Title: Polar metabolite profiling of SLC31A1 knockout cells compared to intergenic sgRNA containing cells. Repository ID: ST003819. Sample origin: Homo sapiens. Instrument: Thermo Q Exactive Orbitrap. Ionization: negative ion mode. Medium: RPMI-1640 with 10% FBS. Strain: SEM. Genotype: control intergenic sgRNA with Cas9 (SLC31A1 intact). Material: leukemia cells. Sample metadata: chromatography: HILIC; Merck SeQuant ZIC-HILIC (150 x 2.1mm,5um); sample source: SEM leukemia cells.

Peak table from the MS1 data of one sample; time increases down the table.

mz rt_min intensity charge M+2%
400.034 9.44 9.3e4 - -
253.056 9.46 5.2e5 - -
113.036 9.46 4.3e5 - -
305.032 9.46 3.1e5 - -
197.915 9.46 2.8e5 - -
72.993 9.46 1.6e5 - -
427.940 9.46 1.1e5 - -
286.978 9.46 9.9e4 - -
327.057 9.46 9.4e4 - -
497.095 9.48 1.2e5 - -
222.043 9.48 1.2e5 - -
336.990 9.48 9.9e4 - -
414.967 9.48 9.3e4 - -
505.013 9.50 3.3e5 1 -
139.023 9.50 1.1e5 - -
682.132 9.50 9.6e4 - -
90.971 9.50 9.6e4 - -
367.069 9.50 8.9e4 - -
426.039 9.50 8.8e4 - -
379.088 9.52 6.2e5 - -
186.005 9.52 4.2e5 - -
213.040 9.52 3.3e5 - -
427.036 9.52 3.3e5 - -
322.057 9.52 2.8e5 - -
200.056 9.52 2.3e5 - -
389.073 9.52 1.6e5 - -
151.025 9.52 1.4e5 - -
239.140 9.52 1.3e5 - -
275.021 9.52 8.7e4 - -
149.025 9.52 8.7e4 - -
261.073 9.54 1.3e6 1 -
187.025 9.54 1.0e6 1 -
193.035 9.54 4.7e5 - -
114.020 9.54 3.4e5 - -
153.991 9.54 2.3e5 - -
387.057 9.54 2.1e5 - -
301.057 9.54 2.0e5 - -
170.046 9.54 1.9e5 - -
139.004 9.54 1.8e5 - -
309.046 9.54 1.6e5 - -
295.067 9.54 1.6e5 - -
215.978 9.54 1.3e5 - -
297.025 9.54 8.4e4 - -
166.054 9.56 6.5e5 - -
236.988 9.56 3.5e5 - -
169.014 9.56 3.0e5 - -
226.036 9.56 2.8e5 - -
144.067 9.56 2.1e5 - -
332.976 9.56 1.8e5 - -
153.945 9.56 1.3e5 - -
333.850 9.56 9.9e4 - -
231.062 9.58 3.2e5 - -
394.938 9.58 1.8e5 - -
307.031 9.58 1.7e5 - -
208.935 9.58 1.5e5 - -
99.045 9.58 1.1e5 - -
392.943 9.58 8.5e4 - -
229.035 9.60 5.5e5 - -
291.072 9.60 1.2e5 - -
173.957 9.60 1.2e5 - -
366.987 9.60 1.1e5 - -
313.969 9.60 8.3e4 - -
371.062 9.62 5.6e5 1 -
154.947 9.62 4.4e5 - -
229.047 9.62 2.1e5 - -
116.928 9.62 1.7e5 - -
243.062 9.62 1.4e5 - -
336.899 9.62 1.1e5 - -
235.992 9.62 9.1e4 - -
145.014 9.64 1.3e6 1 -
232.925 9.64 2.9e5 - -
317.052 9.64 2.1e5 - -
185.009 9.64 1.9e5 - -
242.031 9.64 8.7e4 - -
172.958 9.66 9.2e5 - -
251.041 9.66 4.5e5 - -
194.906 9.66 4.1e5 - -
154.002 9.66 2.0e5 - -
375.057 9.66 1.9e5 - -
219.968 9.66 1.8e5 - -
535.026 9.66 1.3e5 - -
656.890 9.66 9.2e4 - -
232.046 9.66 9.2e4 - -
137.036 9.66 9.1e4 - -
564.989 9.66 8.3e4 - -
197.978 9.67 7.1e5 - -
151.994 9.67 6.0e5 - -
153.990 9.67 2.8e5 - -
175.025 9.67 2.6e5 - -
258.921 9.67 2.2e5 - -
373.078 9.67 1.1e5 - -
134.047 9.69 3.6e5 - -
170.997 9.69 1.7e5 - -
442.962 9.69 1.5e5 - -
198.040 9.69 1.5e5 - -
380.092 9.69 1.2e5 - -
239.020 9.69 9.6e4 - -
625.951 9.69 9.2e4 - -
229.976 9.71 1.3e6 1 5
211.025 9.71 1.1e6 1 -
185.987 9.71 2.6e5 - -
177.040 9.71 2.5e5 - -
314.965 9.71 2.5e5 - -
209.030 9.71 2.2e5 - -
233.030 9.71 2.1e5 - -
195.030 9.71 1.3e5 - -
185.969 9.71 1.0e5 - -
444.965 9.71 9.2e4 - -
417.068 9.71 8.7e4 - -
87.009 9.73 1.1e6 - -
219.051 9.73 1.1e6 1 -
405.067 9.73 1.6e5 - -
309.018 9.73 1.4e5 - -
266.998 9.73 1.3e5 - -
77.028 9.73 1.1e5 - -
257.030 9.75 5.1e5 - -
273.025 9.75 4.9e5 1 -
74.025 9.75 4.6e5 - -
108.004 9.75 4.3e5 - -
351.094 9.75 4.0e5 - -
344.976 9.75 3.8e5 - -
198.063 9.75 2.5e5 - -
563.986 9.75 2.2e5 - -
129.056 9.75 1.3e5 - -
351.038 9.75 1.2e5 - -
461.903 9.75 1.2e5 - -
367.068 9.75 9.4e4 - -
337.058 9.77 8.3e5 1 -
335.043 9.77 5.0e5 - -
365.053 9.77 3.9e5 - -
305.032 9.77 3.2e5 - -
363.038 9.77 3.0e5 - -
297.912 9.77 2.9e5 - -
259.057 9.77 2.0e5 - -
336.062 9.77 1.8e5 - -
334.048 9.77 1.3e5 - -
333.027 9.77 1.2e5 - -
311.062 9.77 1.0e5 - -
350.081 9.77 8.7e4 - -
332.061 9.77 8.4e4 - -
130.051 9.79 6.2e5 - -
305.051 9.79 5.6e5 - -
104.035 9.79 4.8e5 - -
108.042 9.79 2.9e5 - -
134.048 9.79 1.9e5 - -
323.042 9.79 1.9e5 - -
262.057 9.79 1.7e5 - -
381.104 9.79 1.1e5 - -
311.041 9.79 9.8e4 - -
244.046 9.79 9.4e4 - -
383.063 9.79 8.4e4 - -
229.959 9.81 2.5e5 - -
159.041 9.81 1.8e5 - -
341.052 9.81 1.8e5 - -
184.002 9.81 1.1e5 - -
142.015 9.81 1.1e5 - -
396.998 9.81 9.7e4 - -
168.028 9.83 7.3e5 - -
377.073 9.83 4.6e5 - -
290.052 9.83 4.2e5 - -
122.985 9.83 3.7e5 - -
168.043 9.83 3.0e5 - -
361.078 9.83 2.7e5 - -
279.036 9.83 2.6e5 - -
292.067 9.83 2.1e5 - -
154.027 9.83 1.8e5 - -
299.041 9.83 1.8e5 - -
228.051 9.83 1.7e5 - -
864.284 9.83 1.4e5 - -
273.061 9.83 1.2e5 - -
198.004 9.83 1.1e5 - -
153.031 9.83 1.1e5 - -
367.089 9.83 1.0e5 - -
129.032 9.83 9.3e4 - -
334.059 9.83 9.0e4 - -
398.956 9.83 8.9e4 - -
174.947 9.83 8.3e4 - -
275.041 9.85 7.7e5 1 -
329.112 9.85 7.4e5 1 -
78.959 9.85 7.3e5 - -
134.049 9.85 4.4e5 - -
369.047 9.85 2.8e5 1 -
659.233 9.85 2.7e5 1 -
95.962 9.85 2.6e5 - -
315.069 9.85 2.0e5 - -
333.083 9.85 1.9e5 - -
293.099 9.85 1.6e5 - -
345.083 9.85 1.2e5 - -
453.088 9.85 1.2e5 - -
320.011 9.85 1.1e5 - -
111.045 9.85 9.0e4 - -
337.078 9.85 8.9e4 - -
152.012 9.87 3.0e5 - -
159.030 9.87 2.2e5 - -
681.218 9.87 1.7e5 - -
695.248 9.87 1.7e5 - -
186.026 9.87 1.6e5 - -
842.304 9.87 1.5e5 - -
321.047 9.87 1.4e5 - -
331.055 9.87 1.3e5 - -
